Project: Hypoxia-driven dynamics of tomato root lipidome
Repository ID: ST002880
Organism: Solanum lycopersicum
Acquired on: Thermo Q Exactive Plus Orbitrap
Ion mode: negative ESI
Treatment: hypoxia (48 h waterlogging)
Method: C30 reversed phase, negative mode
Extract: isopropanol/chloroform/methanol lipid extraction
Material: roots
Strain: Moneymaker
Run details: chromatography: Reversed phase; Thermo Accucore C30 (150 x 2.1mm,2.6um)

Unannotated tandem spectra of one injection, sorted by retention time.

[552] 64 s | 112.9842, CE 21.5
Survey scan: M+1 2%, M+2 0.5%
112.984 9
68.994 100

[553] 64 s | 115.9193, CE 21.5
115.919 100
99.924 10

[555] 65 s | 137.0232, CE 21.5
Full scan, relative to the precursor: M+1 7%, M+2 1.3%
137.023 100
109.028 1
108.020 1
93.033 1

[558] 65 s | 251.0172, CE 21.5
219.013 3
216.033 3
207.138 5
201.781 2
194.094 3
173.008 8
137.023 5
129.018 21
112.984 100
111.008 2
99.007 6
85.028 5
68.994 6
57.033 3

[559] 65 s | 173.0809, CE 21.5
173.081 74
155.107 9
143.106 5
129.091 9
127.111 46
116.927 7
115.919 7
111.080 14
99.924 8
99.007 5
71.012 4
70.925 9
59.012 100
57.033 8

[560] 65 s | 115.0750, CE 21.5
115.075 24
99.924 100
99.044 6
97.930 7
71.049 4
68.994 11

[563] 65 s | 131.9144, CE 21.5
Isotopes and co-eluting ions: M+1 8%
115.919 100
100.932 6
99.924 22

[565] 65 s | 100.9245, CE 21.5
101.059 4
100.932 100
100.924 70
99.924 40

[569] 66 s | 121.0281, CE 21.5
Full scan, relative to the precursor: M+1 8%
121.028 100
70.632 2

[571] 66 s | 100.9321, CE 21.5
100.932 100
96.993 1
83.930 1

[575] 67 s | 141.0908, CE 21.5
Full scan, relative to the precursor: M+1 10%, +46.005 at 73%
141.091 100
99.080 4
74.947 1
53.901 1

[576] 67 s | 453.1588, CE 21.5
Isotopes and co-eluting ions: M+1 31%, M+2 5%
441.217 2
158.974 100
127.888 2
115.919 35
112.984 7
100.932 19

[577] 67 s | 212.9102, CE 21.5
212.910 100
180.858 3
169.123 5
154.977 2
118.923 43
115.075 14
93.033 2

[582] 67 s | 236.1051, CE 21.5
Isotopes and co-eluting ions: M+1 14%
236.105 100
218.094 1
192.115 2

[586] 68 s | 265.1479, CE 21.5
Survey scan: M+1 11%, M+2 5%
265.148 100
96.958 1

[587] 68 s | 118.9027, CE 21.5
108.120 4
106.992 5
101.922 7
100.924 28
99.924 7
69.052 26
69.047 100
56.069 4

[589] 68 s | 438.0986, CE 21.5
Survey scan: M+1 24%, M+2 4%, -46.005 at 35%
393.101 100
393.048 3
358.088 18
320.072 5
174.040 2
171.946 7
144.922 79
116.927 21
115.919 49
112.984 2
100.932 26
99.924 22

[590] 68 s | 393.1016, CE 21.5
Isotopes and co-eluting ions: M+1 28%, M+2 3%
393.101 100
375.091 2
336.030 2
321.078 1
320.072 5
172.955 2
171.946 14
156.922 1
117.927 1
116.927 4
115.919 1
112.984 1
100.924 1
99.924 4

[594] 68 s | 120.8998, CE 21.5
120.899 18
94.028 13
70.102 25
70.098 100

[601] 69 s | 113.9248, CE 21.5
113.925 100
97.930 11
69.998 28
69.086 8
69.082 48
68.994 36
52.008 2

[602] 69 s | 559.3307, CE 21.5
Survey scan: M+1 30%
265.148 100

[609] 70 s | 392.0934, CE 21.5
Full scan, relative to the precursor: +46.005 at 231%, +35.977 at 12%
392.093 24
373.765 5
364.214 5
320.071 22
186.972 4
171.946 38
142.943 10
127.956 8
116.927 44
115.919 9
100.932 5
99.924 100
93.065 4
69.878 4

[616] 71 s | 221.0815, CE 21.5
221.083 100
207.138 42

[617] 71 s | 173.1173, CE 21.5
173.117 100
136.890 6
136.861 4
135.894 6
129.878 24
129.090 3
127.111 23
116.927 14
115.919 11
111.080 23
99.924 11
70.896 9
70.892 13
59.012 12

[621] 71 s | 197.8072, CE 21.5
197.807 100
162.838 22
160.841 9

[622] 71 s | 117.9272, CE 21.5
117.927 100
106.943 1
101.923 2
100.924 9
99.924 44

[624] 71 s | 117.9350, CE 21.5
103.902 3
101.923 9
100.924 21
99.924 100
86.104 2

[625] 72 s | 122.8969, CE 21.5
108.105 80
95.012 100
79.895 82
51.015 75

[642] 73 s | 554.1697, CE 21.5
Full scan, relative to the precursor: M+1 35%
158.974 100
115.919 31
100.932 13

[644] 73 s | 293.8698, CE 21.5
237.109 17
236.105 100
222.158 11
221.154 64
220.146 9
200.858 7
193.158 2
71.012 10
70.900 3

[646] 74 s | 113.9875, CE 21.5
113.987 15
97.930 21
69.998 75
68.994 100
61.977 4

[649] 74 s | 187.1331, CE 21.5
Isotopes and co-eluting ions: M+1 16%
187.133 100
143.898 3
142.928 4
141.127 14
125.096 30
113.925 13
99.924 12
98.938 6
97.930 4
59.012 4
51.072 2

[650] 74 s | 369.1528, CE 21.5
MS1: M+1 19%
134.036 2
112.984 100
68.994 9

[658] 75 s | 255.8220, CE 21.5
255.822 13
237.149 3
219.845 100
212.173 7
211.170 43
198.088 2
125.059 3
116.927 3
101.059 19
99.924 3
59.012 8

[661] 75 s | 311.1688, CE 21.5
311.168 100
293.344 1
293.212 19
275.200 4
267.195 1
207.266 1
201.112 10
185.117 2
171.102 40
163.839 3
162.840 1
157.089 1
155.106 1
139.111 7

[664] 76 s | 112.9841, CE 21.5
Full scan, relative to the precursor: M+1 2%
112.984 10
68.994 100

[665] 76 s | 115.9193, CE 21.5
115.919 100
100.925 1
99.924 9

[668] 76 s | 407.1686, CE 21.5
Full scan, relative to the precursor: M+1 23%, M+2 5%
112.984 100
68.994 7

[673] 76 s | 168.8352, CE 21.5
168.835 100
134.893 42
134.864 13
132.866 5
128.098 4
125.096 76

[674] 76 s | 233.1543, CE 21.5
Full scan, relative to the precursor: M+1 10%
233.154 100
188.942 2
97.051 2
83.049 3

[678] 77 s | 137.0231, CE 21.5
137.023 100
100.924 4
99.924 8
93.033 12

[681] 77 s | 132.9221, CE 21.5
132.922 22
116.919 5
115.919 100
100.932 7

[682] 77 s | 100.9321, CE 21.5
100.932 100
83.929 1

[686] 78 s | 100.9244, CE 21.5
100.924 100
83.929 1

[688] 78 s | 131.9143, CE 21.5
115.919 100
100.932 6
99.924 18

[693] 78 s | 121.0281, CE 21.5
121.028 100
69.082 22
69.078 26

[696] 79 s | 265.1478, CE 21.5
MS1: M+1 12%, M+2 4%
265.148 100
96.958 1

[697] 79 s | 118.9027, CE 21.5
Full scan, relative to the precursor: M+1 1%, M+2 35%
101.922 25
100.924 100
99.924 23

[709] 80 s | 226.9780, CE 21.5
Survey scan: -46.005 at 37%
209.118 4
200.869 5
112.984 100
105.898 4
90.111 4
68.994 5

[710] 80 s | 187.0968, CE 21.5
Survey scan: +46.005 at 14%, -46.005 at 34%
187.097 100
143.898 5
142.927 9
141.127 5
125.096 42
123.010 4
115.920 5
113.925 23
99.924 15
98.938 9
59.060 4
59.012 4

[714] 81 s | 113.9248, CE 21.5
113.925 100
97.930 10
69.998 19
68.994 28

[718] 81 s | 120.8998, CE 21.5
88.732 16
70.373 60
70.369 100

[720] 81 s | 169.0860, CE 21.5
169.085 28
134.893 6
125.096 100
98.983 5
71.058 16
71.053 18
71.048 6

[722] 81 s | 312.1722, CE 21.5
312.172 100
294.216 4
172.105 8
171.102 7
161.876 3
70.915 10
70.911 7

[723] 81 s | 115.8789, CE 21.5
115.880 6
99.924 100
70.102 6
70.098 19

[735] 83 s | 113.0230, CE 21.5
68.994 100

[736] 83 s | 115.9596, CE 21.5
115.960 8
99.924 100
71.053 6

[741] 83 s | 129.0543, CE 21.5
97.930 18
90.584 17
88.173 19
86.376 18
85.028 33
70.673 100
64.896 18
62.563 19
62.529 16

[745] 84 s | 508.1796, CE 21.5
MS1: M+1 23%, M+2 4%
112.984 100
68.994 7

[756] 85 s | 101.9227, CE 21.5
101.923 34
99.924 100

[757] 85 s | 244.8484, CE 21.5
237.038 4
226.226 4
200.858 100
181.914 4
180.989 9
99.924 14

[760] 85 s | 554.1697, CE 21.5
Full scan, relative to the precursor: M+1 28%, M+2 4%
158.974 100
115.919 27
100.932 10

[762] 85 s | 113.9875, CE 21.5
113.987 15
97.930 48
70.072 67
69.998 90
68.994 100
61.934 5

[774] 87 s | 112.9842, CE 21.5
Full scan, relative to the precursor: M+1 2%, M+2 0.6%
112.984 10
68.994 100

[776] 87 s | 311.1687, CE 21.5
311.168 100
293.213 7
275.202 2
216.227 1
213.007 1
201.113 4
171.102 18
139.111 2
69.938 1
64.076 1

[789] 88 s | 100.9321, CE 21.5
100.932 100
83.929 1
71.103 1

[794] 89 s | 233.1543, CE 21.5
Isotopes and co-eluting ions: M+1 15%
233.154 100
83.049 2
74.062 1

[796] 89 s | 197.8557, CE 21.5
197.856 100
99.924 3
97.930 3
79.056 2

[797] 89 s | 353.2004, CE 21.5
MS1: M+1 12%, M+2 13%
353.200 100
192.942 2
183.161 3
68.978 3

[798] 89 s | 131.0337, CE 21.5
131.034 9
113.925 100
99.924 56
87.044 11
85.064 11

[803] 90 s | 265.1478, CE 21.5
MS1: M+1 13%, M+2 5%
265.148 100
96.958 1
79.957 1

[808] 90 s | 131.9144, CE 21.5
115.919 100
100.932 7
99.924 11

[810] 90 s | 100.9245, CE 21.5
100.925 100
69.082 15
69.078 10

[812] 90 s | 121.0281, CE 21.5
121.028 100
98.161 3
97.266 4
74.702 3
69.592 45
68.929 3
68.650 3
61.158 3
57.389 4

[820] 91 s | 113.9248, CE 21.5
113.925 100
97.930 13
69.998 14
68.994 18
61.952 1

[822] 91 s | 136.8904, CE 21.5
136.890 100
93.033 3
70.056 12
70.052 9

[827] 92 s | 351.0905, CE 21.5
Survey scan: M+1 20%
351.091 6
195.820 2
131.914 100
99.924 31
86.110 2

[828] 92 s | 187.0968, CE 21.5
187.097 100
169.088 4
158.892 6
142.928 5
125.096 45
113.925 22
99.924 13
98.938 11
97.930 6

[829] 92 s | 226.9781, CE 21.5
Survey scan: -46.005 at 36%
223.833 5
115.920 8
112.984 100
79.019 5
68.994 10

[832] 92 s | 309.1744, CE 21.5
309.174 100
291.197 42
265.217 6
209.118 11
193.122 8
178.836 3
171.102 5
160.080 3
155.106 8
137.096 6
53.010 3

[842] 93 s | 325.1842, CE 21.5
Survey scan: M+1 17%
325.184 100
224.972 2
101.598 2
74.143 2
69.767 26
67.848 2
58.639 2
53.571 2

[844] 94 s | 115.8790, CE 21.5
99.924 100
69.801 29

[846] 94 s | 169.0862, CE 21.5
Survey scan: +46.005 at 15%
169.086 26
125.237 7
125.096 100
97.265 7
93.192 6
90.901 6
90.841 6
69.859 49
69.855 28
66.203 6

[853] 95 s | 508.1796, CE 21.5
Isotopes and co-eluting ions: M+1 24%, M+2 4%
112.984 100
68.994 8

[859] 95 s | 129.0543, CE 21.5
99.924 100
87.953 37
85.028 54

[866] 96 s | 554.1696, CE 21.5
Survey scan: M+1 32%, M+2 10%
158.974 100
115.919 32
100.932 13

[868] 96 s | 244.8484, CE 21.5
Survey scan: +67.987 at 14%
200.858 100
180.988 4
99.924 20
54.945 3

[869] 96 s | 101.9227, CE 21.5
101.923 39
99.924 100
70.915 3
70.911 8

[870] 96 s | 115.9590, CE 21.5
115.961 6
99.924 100
70.477 12

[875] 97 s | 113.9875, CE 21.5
113.987 13
99.010 5
97.930 67
94.128 4
69.998 88
68.994 100

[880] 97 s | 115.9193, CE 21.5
115.919 100
99.924 11
70.970 1
70.967 2
